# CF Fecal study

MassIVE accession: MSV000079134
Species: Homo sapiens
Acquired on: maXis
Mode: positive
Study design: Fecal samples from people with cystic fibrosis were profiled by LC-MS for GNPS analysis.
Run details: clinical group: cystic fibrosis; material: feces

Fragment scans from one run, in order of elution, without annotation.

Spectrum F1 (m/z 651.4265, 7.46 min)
{"peak_list": {"173.0094": 5, "238.2161": 5, "259.0610": 4, "331.1378": 5, "333.1518": 6, "334.1635": 5, "335.1672": 62, "335.2273": 4, "336.1678": 13, "337.1696": 3, "343.1695": 8, "349.2319": 8, "351.1822": 11, "351.2485": 18, "352.1747": 7, "353.1780": 100, "354.1794": 15, "355.1779": 18, "361.1794": 3, "371.1975": 3, "648.4202": 3, "651.4235": 14}}

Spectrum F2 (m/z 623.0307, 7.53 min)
{"peak_list": {"186.9606": 15, "204.9753": 18, "246.9230": 18, "269.9973": 13, "287.9434": 12, "289.9401": 16, "290.0045": 18, "291.9340": 20, "309.9505": 13, "311.9461": 16, "321.2389": 35, "322.2390": 14, "323.2472": 13, "325.2061": 12, "329.9532": 16, "331.9537": 22, "337.2093": 19, "337.2712": 30, "351.9591": 20, "352.9430": 17, "353.9531": 16, "373.9629": 11, "393.9699": 48, "413.9760": 52, "415.9715": 20, "433.9808": 23, "455.9916": 46, "457.9731": 12, "475.9950": 36, "477.9876": 39, "478.9881": 14, "495.9971": 17, "540.0041": 91, "541.0044": 36, "558.0126": 47, "623.0333": 100}}

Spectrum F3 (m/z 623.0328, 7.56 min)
{"peak_list": {"125.9903": 8, "186.9635": 16, "245.9399": 10, "246.9138": 9, "270.0005": 12, "287.9470": 16, "289.9418": 14, "290.0061": 8, "290.9235": 7, "311.9586": 12, "321.2409": 100, "322.2433": 52, "323.2386": 12, "329.9613": 10, "331.9552": 18, "333.9556": 10, "351.9589": 18, "391.9742": 7, "393.9700": 40, "394.9703": 14, "395.9656": 9, "413.9753": 17, "415.9759": 17, "455.9879": 13, "457.9878": 12, "475.9859": 18, "477.9874": 25, "478.9791": 13, "540.0087": 54, "541.0167": 12, "558.0165": 24, "621.4635": 11, "623.0329": 85}}

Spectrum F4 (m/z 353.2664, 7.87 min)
{"peak_list": {"351.2513": 23, "353.2650": 100}}

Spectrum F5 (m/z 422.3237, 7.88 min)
{"peak_list": {"140.0671": 6, "422.3240": 100}}

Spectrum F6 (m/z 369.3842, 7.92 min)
{"peak_list": {"130.0623": 8, "131.0638": 3, "277.2152": 4, "284.2918": 7, "352.3610": 6, "369.3831": 100}}

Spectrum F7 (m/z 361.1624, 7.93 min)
{"peak_list": {"120.0818": 4, "146.0133": 8, "149.1304": 15, "159.0206": 5, "163.1499": 6, "175.1492": 6, "177.0338": 6, "177.1288": 5, "189.0169": 7, "191.0167": 9, "195.1397": 7, "203.0539": 5, "214.1627": 5, "217.0630": 7, "225.0720": 6, "229.0646": 7, "231.0639": 5, "231.2115": 4, "243.0780": 5, "249.1860": 11, "250.1824": 8, "263.2010": 10, "271.1107": 9, "295.1457": 8, "297.1597": 9, "313.1566": 43, "314.1592": 15, "315.1587": 20, "316.1562": 4, "323.2773": 15, "324.2738": 6, "341.1535": 6, "341.2746": 6, "359.1634": 100, "359.2956": 20, "361.1638": 59}}

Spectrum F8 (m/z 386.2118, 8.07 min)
{"peak_list": {"170.0005": 3, "172.0007": 2, "172.0196": 3, "173.0363": 2, "177.9911": 3, "184.0199": 4, "188.0125": 2, "189.0192": 3, "193.0172": 4, "195.0168": 2, "202.0287": 6, "203.0327": 4, "204.0276": 4, "206.9951": 3, "214.0309": 3, "216.0461": 5, "218.0420": 2, "228.0449": 2, "230.0570": 2, "258.0770": 3, "282.0881": 2, "297.1640": 3, "298.1643": 3, "299.1663": 2, "304.2626": 3, "306.2760": 2, "324.1751": 23, "325.1728": 6, "326.1722": 7, "327.1714": 3, "366.1848": 5, "367.3361": 3, "368.1994": 29, "369.2035": 7, "370.1985": 14, "386.2112": 100}}

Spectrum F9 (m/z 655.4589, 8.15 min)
{"peak_list": {"95.0879": 6, "121.1032": 9, "135.1223": 6, "163.1514": 8, "175.1452": 7, "181.1586": 8, "243.2125": 5, "247.2456": 8, "261.2245": 8, "283.2635": 20, "284.2657": 7, "334.1545": 9, "335.1676": 20, "336.1646": 8, "337.1809": 91, "338.1884": 18, "353.1829": 8, "353.2648": 6, "354.1861": 15, "355.1931": 100, "356.1966": 24, "357.2027": 5, "373.2011": 11, "378.2196": 7, "637.4495": 9, "653.4708": 14, "655.4574": 76}}

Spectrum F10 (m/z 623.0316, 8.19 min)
{"peak_list": {"248.9787": 4, "321.2425": 5, "322.2388": 4, "323.2566": 100, "324.2593": 18, "331.9568": 4, "353.9585": 4, "413.9753": 5, "415.9655": 3, "455.9857": 8, "475.9962": 4, "477.9901": 3, "493.9908": 3, "540.0051": 7, "558.0206": 5, "623.0322": 16}}

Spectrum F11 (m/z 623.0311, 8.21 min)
{"peak_list": {"125.9923": 12, "168.1091": 14, "229.9233": 7, "247.9291": 20, "269.9383": 9, "271.9344": 7, "274.9422": 14, "285.9468": 7, "287.9482": 10, "289.9472": 13, "290.9323": 9, "291.9354": 13, "292.9226": 11, "321.2372": 51, "322.2370": 14, "323.2549": 100, "324.2565": 21, "325.2668": 13, "331.9575": 22, "332.9495": 8, "333.9522": 11, "349.9623": 12, "351.9575": 8, "353.9583": 14, "373.9626": 34, "393.9713": 32, "395.9739": 12, "413.9762": 12, "415.9657": 15, "455.9895": 12, "475.9963": 21, "477.9922": 27, "478.9895": 8, "540.0043": 56, "541.0134": 7, "623.0292": 72}}

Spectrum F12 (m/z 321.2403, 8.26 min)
{"peak_list": {"95.0872": 5, "319.2260": 7, "321.2390": 100}}

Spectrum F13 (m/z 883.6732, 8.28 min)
{"peak_list": {"436.3398": 89, "437.3429": 23, "470.3244": 100, "471.3272": 26, "472.3297": 5}}

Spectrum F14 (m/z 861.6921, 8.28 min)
{"peak_list": {"120.0806": 23, "132.1019": 34, "133.1057": 3, "166.0868": 100, "167.0892": 10, "265.2516": 5, "384.3263": 3, "396.3472": 42, "397.3501": 13, "414.3589": 31, "415.3599": 10, "430.3314": 55, "431.3355": 16, "448.3427": 60, "449.3467": 19}}

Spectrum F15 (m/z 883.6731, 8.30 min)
{"peak_list": {"188.0687": 3, "436.3402": 79, "437.3444": 21, "438.3446": 4, "470.3225": 100, "471.3259": 32, "472.3284": 6}}

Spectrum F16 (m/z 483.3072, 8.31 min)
{"peak_list": {"145.1323": 6, "165.0891": 8, "217.1193": 4, "395.2552": 18, "396.2602": 5, "397.2629": 4, "465.3806": 3, "466.3861": 4, "483.3067": 100}}

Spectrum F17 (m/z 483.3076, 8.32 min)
{"peak_list": {"108.0796": 9, "165.0920": 13, "217.1254": 5, "395.2545": 50, "396.2618": 16, "423.3310": 11, "465.3777": 5, "480.3551": 7, "481.3885": 5, "483.3092": 100}}

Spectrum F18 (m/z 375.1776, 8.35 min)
{"peak_list": {"120.0786": 9, "166.0860": 13, "167.0888": 6, "175.0372": 6, "177.0888": 13, "207.0235": 7, "233.0625": 8, "295.1465": 9, "301.1179": 9, "317.1582": 6, "336.1611": 5, "355.1645": 15, "356.1689": 8, "357.1625": 19, "373.1791": 100, "373.2778": 6, "375.1763": 42}}

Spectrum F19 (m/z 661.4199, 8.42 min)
{"peak_list": {"150.0577": 6, "166.0864": 5, "245.0524": 4, "263.0616": 6, "265.0607": 3, "267.0585": 3, "281.0723": 8, "317.1764": 4, "343.1604": 20, "344.1648": 4, "345.1580": 12, "346.1611": 4, "347.1561": 6, "359.1542": 4, "360.2563": 6, "361.1716": 38, "362.1748": 8, "362.2682": 5, "363.1687": 21, "364.1708": 7, "365.1670": 13, "377.1653": 3, "379.1826": 100, "380.1842": 17, "381.1790": 50, "382.1811": 17, "383.1785": 30, "384.1823": 6, "659.4213": 83, "661.4188": 55}}

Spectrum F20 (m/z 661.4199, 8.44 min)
{"peak_list": {"150.0581": 4, "166.0860": 7, "245.0509": 4, "263.0602": 5, "281.0720": 7, "283.0719": 4, "285.0691": 3, "317.1830": 3, "343.1617": 21, "344.1640": 3, "345.1594": 7, "346.1558": 5, "347.1555": 6, "359.1585": 4, "360.2570": 7, "361.1721": 32, "362.1726": 7, "362.2670": 7, "363.1693": 18, "364.1750": 8, "365.1642": 9, "377.1680": 3, "379.1822": 100, "380.1857": 20, "381.1799": 47, "382.1804": 15, "383.1790": 30, "384.1853": 6, "659.4225": 60, "661.4189": 48}}

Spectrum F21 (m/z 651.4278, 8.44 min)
{"peak_list": {"111.1157": 5, "142.9771": 4, "189.0019": 6, "215.0561": 9, "259.0628": 5, "271.0867": 4, "321.2398": 14, "322.2438": 6, "350.2811": 4, "351.1604": 9, "351.2549": 4, "352.1588": 5, "353.1779": 20, "354.1801": 12, "354.8181": 4, "369.1760": 10, "370.1929": 10, "371.1884": 100, "372.1916": 26, "373.1952": 4, "649.4302": 7, "651.4270": 58}}

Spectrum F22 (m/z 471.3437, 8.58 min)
{"peak_list": {"321.2419": 4, "341.1268": 5, "468.3090": 18, "469.3114": 12, "469.4504": 5, "471.3439": 100}}

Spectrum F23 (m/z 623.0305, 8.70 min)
{"peak_list": {"115.0883": 51, "116.0700": 17, "125.9877": 24, "155.0101": 15, "165.0890": 40, "227.9721": 14, "243.9372": 18, "245.9352": 14, "248.9791": 23, "254.9223": 20, "267.9476": 15, "268.9282": 21, "274.9384": 35, "287.9442": 28, "289.9430": 38, "290.9251": 17, "292.9243": 19, "299.2435": 16, "331.9545": 22, "383.3293": 22, "391.9726": 28, "393.9700": 48, "413.9822": 32, "415.9701": 23, "455.9839": 53, "456.9979": 17, "457.9822": 28, "475.9940": 31, "477.9872": 34, "538.0151": 14, "540.0039": 100, "541.0170": 22, "558.0154": 61, "623.0309": 77}}

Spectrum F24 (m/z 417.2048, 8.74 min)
{"peak_list": {"119.0479": 2, "136.0763": 2, "145.0057": 4, "159.0231": 2, "161.0228": 2, "163.0160": 2, "164.0181": 1, "165.0544": 3, "182.0805": 5, "185.0344": 2, "215.0841": 2, "216.0388": 1, "217.0865": 2, "227.0858": 2, "241.1029": 2, "295.1527": 2, "297.1637": 47, "298.1664": 12, "299.1626": 18, "300.1646": 2, "325.1585": 18, "326.1573": 4, "327.1595": 7, "328.1577": 2, "343.1682": 17, "344.1713": 4, "345.1672": 6, "346.1668": 1, "399.1942": 7, "400.1909": 2, "401.1957": 2, "417.2063": 100}}

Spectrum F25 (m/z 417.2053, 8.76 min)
{"peak_list": {"159.0214": 3, "161.0187": 2, "175.0332": 3, "185.0390": 2, "201.0673": 4, "203.0687": 2, "213.0707": 3, "215.0852": 5, "227.0842": 5, "297.1642": 56, "298.1677": 10, "299.1629": 22, "300.1646": 2, "325.1589": 19, "326.1601": 3, "327.1571": 4, "343.1676": 17, "344.1708": 3, "345.1665": 6, "399.1953": 4, "401.1917": 2, "417.2064": 100}}

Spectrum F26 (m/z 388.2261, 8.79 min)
{"peak_list": {"160.9898": 5, "170.0017": 6, "177.0008": 5, "216.0438": 4, "229.0828": 7, "256.0725": 6, "258.0920": 5, "284.1401": 6, "299.1772": 6, "306.2809": 8, "311.2077": 4, "322.1601": 4, "324.1684": 6, "326.1880": 28, "327.1928": 5, "328.1902": 11, "343.1584": 5, "368.2013": 7, "370.2161": 75, "370.2930": 4, "371.2190": 17, "372.2155": 21, "388.2267": 100}}

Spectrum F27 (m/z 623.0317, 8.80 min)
{"peak_list": {"115.0886": 28, "119.0842": 16, "133.0926": 14, "165.0917": 74, "166.0939": 17, "191.9616": 12, "267.9391": 12, "269.9379": 15, "270.0018": 19, "270.9800": 25, "287.9478": 15, "289.9403": 14, "290.9250": 27, "291.9410": 24, "292.9172": 14, "311.2579": 19, "311.9472": 13, "331.9510": 47, "333.9494": 14, "349.9570": 19, "352.9514": 13, "365.3113": 20, "373.9632": 17, "393.9713": 24, "413.9690": 22, "415.9681": 20, "447.3833": 16, "455.9913": 38, "457.9889": 14, "475.9940": 45, "477.9867": 27, "494.0010": 16, "538.2181": 23, "540.0061": 97, "558.0205": 17, "623.0334": 100}}

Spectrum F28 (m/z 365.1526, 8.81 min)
{"peak_list": {"119.0875": 4, "130.0649": 4, "133.1033": 5, "134.9842": 4, "142.9937": 5, "143.0841": 3, "145.1002": 3, "147.1193": 3, "149.0058": 3, "153.9685": 4, "154.9907": 3, "157.0062": 3, "158.9853": 4, "168.9782": 3, "169.0037": 4, "170.0203": 4, "171.0232": 7, "172.0301": 3, "173.0050": 4, "175.0180": 4, "182.9988": 3, "185.0388": 5, "187.0170": 3, "189.0356": 4, "197.0097": 3, "198.0069": 5, "202.0005": 3, "211.0533": 3, "213.0334": 3, "213.0612": 4, "224.0502": 3, "245.2322": 4, "263.2385": 3, "283.1349": 3, "347.1392": 10, "365.1538": 100}}

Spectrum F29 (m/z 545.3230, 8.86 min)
{"peak_list": {"159.1446": 6, "357.2680": 3, "395.2561": 53, "396.2570": 18, "397.2559": 3, "405.0724": 3, "542.4688": 4, "543.3627": 3, "545.3235": 100}}

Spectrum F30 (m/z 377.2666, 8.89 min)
{"peak_list": {"120.0805": 15, "145.0055": 3, "166.0855": 14, "173.0428": 4, "187.0535": 6, "189.0537": 4, "191.0140": 7, "193.0098": 5, "201.0670": 5, "205.0255": 5, "207.0258": 4, "218.0361": 4, "219.0426": 3, "231.0402": 4, "259.0743": 4, "297.1632": 13, "298.1649": 4, "299.1606": 10, "300.1701": 3, "325.1602": 3, "357.1840": 27, "358.1912": 7, "359.1818": 16, "360.1847": 4, "375.1953": 100, "377.2659": 31}}

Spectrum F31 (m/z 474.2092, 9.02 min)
{"peak_list": {"135.9826": 4, "137.9975": 11, "145.9784": 3, "150.9628": 5, "165.9743": 24, "166.9563": 6, "167.9729": 18, "168.9735": 7, "170.9726": 4, "178.9691": 3, "183.9868": 5, "184.9689": 3, "211.9807": 72, "212.9798": 3, "213.9788": 21, "229.9914": 9, "231.9886": 5, "297.1649": 29, "298.1676": 6, "299.1594": 11, "307.1084": 3, "324.1731": 20, "325.1591": 17, "326.1722": 16, "327.1579": 13, "343.1682": 14, "344.1662": 5, "345.1651": 9, "368.1971": 3, "380.1996": 18, "381.2001": 7, "382.1979": 10, "428.2078": 4, "456.1921": 4, "472.4139": 5, "474.2097": 100}}

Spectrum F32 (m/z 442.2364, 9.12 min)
{"peak_list": {"145.0110": 4, "159.0222": 6, "163.0163": 3, "173.0381": 4, "175.0478": 3, "185.0382": 4, "186.0177": 4, "198.0185": 5, "241.0990": 3, "295.1461": 4, "297.1631": 57, "298.1666": 10, "299.1628": 28, "323.1400": 3, "323.1749": 4, "324.1754": 23, "325.1589": 43, "326.1678": 13, "327.1566": 17, "341.1483": 5, "343.1678": 39, "343.2339": 4, "344.1743": 10, "345.1670": 9, "351.1745": 3, "369.1817": 5, "378.2218": 8, "380.3069": 5, "396.2322": 3, "403.0778": 4, "404.0747": 3, "405.0695": 5, "406.0712": 4, "424.2252": 6, "425.2323": 4, "442.2369": 100}}

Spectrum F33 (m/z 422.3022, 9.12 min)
{"peak_list": {"421.1780": 9, "421.2874": 5, "422.3042": 100}}

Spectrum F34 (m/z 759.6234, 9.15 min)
{"peak_list": {"109.1042": 3, "118.0855": 26, "119.0911": 3, "154.0831": 3, "166.0852": 4, "184.0736": 46, "185.0738": 10, "263.2351": 4, "264.2382": 5, "334.3069": 4, "362.3067": 5, "368.3086": 4, "378.3348": 13, "379.3304": 6, "380.3161": 84, "381.3182": 19, "389.2704": 7, "390.2962": 100, "391.3005": 18, "392.3066": 5, "402.2977": 5, "403.2969": 7, "424.2792": 3}}

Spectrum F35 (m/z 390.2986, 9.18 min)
{"peak_list": {"154.0835": 1, "390.2986": 100}}

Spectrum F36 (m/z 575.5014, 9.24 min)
{"peak_list": {"247.1328": 6, "265.2473": 7, "297.2769": 12, "321.1392": 5, "337.1524": 5, "352.2535": 9, "573.3501": 6, "573.4514": 7, "575.4979": 100}}

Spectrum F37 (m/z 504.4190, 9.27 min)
{"peak_list": {"109.0966": 4, "120.0789": 3, "121.0970": 4, "133.0664": 2, "149.1355": 2, "161.1289": 2, "173.0959": 2, "195.1366": 6, "202.1213": 3, "215.1791": 3, "216.1389": 7, "228.1398": 8, "229.1451": 3, "229.1906": 3, "243.2171": 2, "261.1849": 3, "339.2661": 3, "355.2650": 3, "357.2804": 17, "358.2760": 4, "373.2710": 3, "384.3584": 6, "385.3628": 3, "489.3445": 3, "504.4186": 100}}

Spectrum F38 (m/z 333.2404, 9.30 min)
{"peak_list": {"331.2228": 8, "333.2404": 100}}

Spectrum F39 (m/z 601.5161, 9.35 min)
{"peak_list": {"125.1354": 8, "129.0953": 5, "140.0694": 8, "182.1561": 13, "200.1647": 100, "201.1688": 14, "271.2354": 5, "359.1632": 28, "360.1634": 7, "382.3708": 9, "598.4537": 8, "598.5529": 63, "599.4123": 5, "599.5549": 53, "601.5149": 89}}

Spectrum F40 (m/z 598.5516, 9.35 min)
{"peak_list": {"111.0801": 6, "149.1322": 4, "182.1539": 10, "199.0633": 5, "200.1642": 100, "201.1678": 10, "265.2599": 4, "270.2776": 12, "271.2337": 10, "286.3081": 6, "297.2772": 28, "333.2403": 6, "357.1593": 4, "359.1708": 16, "364.3530": 7, "382.3694": 10, "383.3785": 5, "559.3887": 4, "595.3644": 4, "598.5522": 71}}
